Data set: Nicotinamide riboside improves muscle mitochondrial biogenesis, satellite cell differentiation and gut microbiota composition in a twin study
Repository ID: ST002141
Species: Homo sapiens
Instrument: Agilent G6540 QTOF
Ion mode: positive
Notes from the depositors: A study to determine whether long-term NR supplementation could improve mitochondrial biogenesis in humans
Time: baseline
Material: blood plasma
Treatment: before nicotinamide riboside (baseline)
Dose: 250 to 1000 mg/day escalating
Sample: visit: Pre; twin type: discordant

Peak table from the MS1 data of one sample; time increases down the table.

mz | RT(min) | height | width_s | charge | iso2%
1005.517 | 3.32 | 6.4e2 | 5 | - | -
561.376 | 3.32 | 6.2e2 | 9 | - | -
1136.451 | 3.32 | 4.9e2 | 6 | - | -
372.259 | 3.32 | 4.9e2 | 7 | - | -
170.057 | 3.32 | 4.8e2 | 3 | - | -
968.531 | 3.32 | 4.2e2 | 5 | - | -
1384.842 | 3.32 | 4.1e2 | 4 | - | -
1131.951 | 3.32 | 3.8e2 | 4 | 1 | -
53.619 | 3.32 | 3.8e2 | 4 | - | -
547.358 | 3.33 | 1.7e3 | 7 | - | -
1257.400 | 3.33 | 8.5e2 | 5 | 1 | 88
630.687 | 3.33 | 7.1e2 | 7 | - | -
1341.357 | 3.33 | 5.7e2 | 5 | - | -
679.438 | 3.33 | 5.0e2 | 4 | - | -
126.922 | 3.33 | 4.1e2 | 3 | - | -
66.799 | 3.33 | 4.0e2 | 4 | - | -
1382.340 | 3.34 | 1.2e3 | 6 | - | -
376.805 | 3.34 | 1.1e3 | 7 | - | -
1550.266 | 3.34 | 7.9e2 | 6 | - | -
462.764 | 3.34 | 5.9e2 | 7 | - | -
1344.356 | 3.34 | 5.6e2 | 3 | - | -
474.326 | 3.34 | 5.4e2 | 5 | - | -
1555.255 | 3.34 | 5.1e2 | 3 | - | -
1471.291 | 3.34 | 4.1e2 | 5 | 1 | -
503.335 | 3.35 | 1.7e3 | 9 | 1 | -
445.292 | 3.35 | 1.3e3 | 9 | - | -
882.573 | 3.35 | 1.0e3 | 7 | - | -
546.725 | 3.35 | 9.5e2 | 5 | - | -
1299.382 | 3.35 | 8.5e2 | 6 | - | -
1175.435 | 3.35 | 8.3e2 | 5 | - | -
1385.343 | 3.35 | 7.8e2 | 6 | - | -
881.575 | 3.35 | 5.9e2 | 7 | - | -
1509.286 | 3.35 | 5.1e2 | 4 | 1 | -
1004.522 | 3.35 | 4.9e2 | 5 | - | -
534.348 | 3.35 | 4.3e2 | 5 | - | -
80.993 | 3.36 | 1.5e3 | 7 | - | -
577.370 | 3.36 | 6.5e2 | 7 | - | -
1007.507 | 3.36 | 6.2e2 | 5 | - | -
543.735 | 3.36 | 6.2e2 | 6 | - | -
1425.318 | 3.36 | 6.0e2 | 5 | 1 | -
548.361 | 3.36 | 5.9e2 | 5 | - | -
111.091 | 3.36 | 4.4e2 | 5 | - | -
1304.378 | 3.36 | 3.9e2 | 6 | - | -
460.310 | 3.37 | 8.0e2 | 8 | - | -
401.267 | 3.38 | 1.6e3 | 8 | - | -
196.074 | 3.38 | 1.4e3 | 4 | - | -
533.343 | 3.38 | 7.6e2 | 9 | - | -
527.430 | 3.38 | 7.3e2 | 4 | - | -
605.400 | 3.38 | 5.7e2 | 7 | - | -
157.134 | 3.38 | 4.4e2 | 7 | - | -
371.255 | 3.39 | 1.5e3 | 9 | - | -
233.080 | 3.39 | 5.7e2 | 9 | - | -
621.396 | 3.39 | 5.5e2 | 7 | - | -
316.322 | 3.39 | 4.6e2 | 5 | - | -
322.285 | 3.39 | 3.9e2 | 6 | - | -
242.222 | 3.40 | 5.6e2 | 3 | - | -
158.155 | 3.40 | 5.6e2 | 4 | - | -
592.395 | 3.40 | 4.1e2 | 5 | - | -
585.477 | 3.40 | 4.0e2 | 7 | - | -
861.570 | 3.41 | 1.9e3 | 2 | - | -
836.644 | 3.41 | 1.7e3 | 4 | - | -
882.497 | 3.41 | 1.5e3 | 2 | - | -
408.370 | 3.41 | 1.4e3 | 5 | - | -
924.359 | 3.41 | 1.3e3 | 3 | - | -
857.572 | 3.41 | 1.2e3 | 3 | - | -
878.501 | 3.41 | 1.2e3 | 2 | - | -
880.501 | 3.41 | 1.1e3 | 3 | - | -
884.496 | 3.41 | 1.1e3 | 2 | - | -
901.429 | 3.41 | 1.1e3 | 2 | - | -
987.144 | 3.41 | 1.0e3 | 3 | - | -
903.428 | 3.41 | 9.1e2 | 3 | - | -
899.433 | 3.41 | 8.5e2 | 3 | - | -
920.364 | 3.41 | 7.0e2 | 4 | - | -
926.357 | 3.41 | 6.6e2 | 4 | - | -
970.212 | 3.41 | 5.4e2 | 4 | - | -
983.154 | 3.41 | 4.7e2 | 4 | - | -
886.492 | 3.41 | 4.4e2 | 3 | - | -
1010.071 | 3.42 | 1.9e3 | 3 | - | -
1004.078 | 3.42 | 1.6e3 | 4 | - | -
859.571 | 3.42 | 1.6e3 | 2 | - | -
840.638 | 3.42 | 1.5e3 | 2 | - | -
1012.067 | 3.42 | 1.5e3 | 3 | - | -
842.634 | 3.42 | 1.2e3 | 2 | - | -
863.565 | 3.42 | 1.1e3 | 2 | - | -
815.713 | 3.42 | 1.1e3 | 2 | - | -
558.487 | 3.42 | 1.1e3 | 4 | - | -
710.348 | 3.42 | 9.7e2 | 5 | - | -
985.146 | 3.42 | 9.2e2 | 4 | - | -
959.964 | 3.42 | 9.2e2 | 2 | - | -
966.215 | 3.42 | 9.0e2 | 4 | - | -
922.360 | 3.42 | 8.5e2 | 4 | - | -
784.282 | 3.42 | 8.2e2 | 3 | - | -
712.344 | 3.42 | 8.0e2 | 5 | - | -
600.468 | 3.42 | 7.9e2 | 5 | - | -
798.780 | 3.42 | 7.8e2 | 2 | - | -
786.277 | 3.42 | 7.4e2 | 3 | - | -
855.576 | 3.42 | 7.4e2 | 2 | - | -
941.292 | 3.42 | 7.2e2 | 4 | - | -
782.282 | 3.42 | 7.1e2 | 3 | - | -
905.422 | 3.42 | 7.0e2 | 4 | - | -
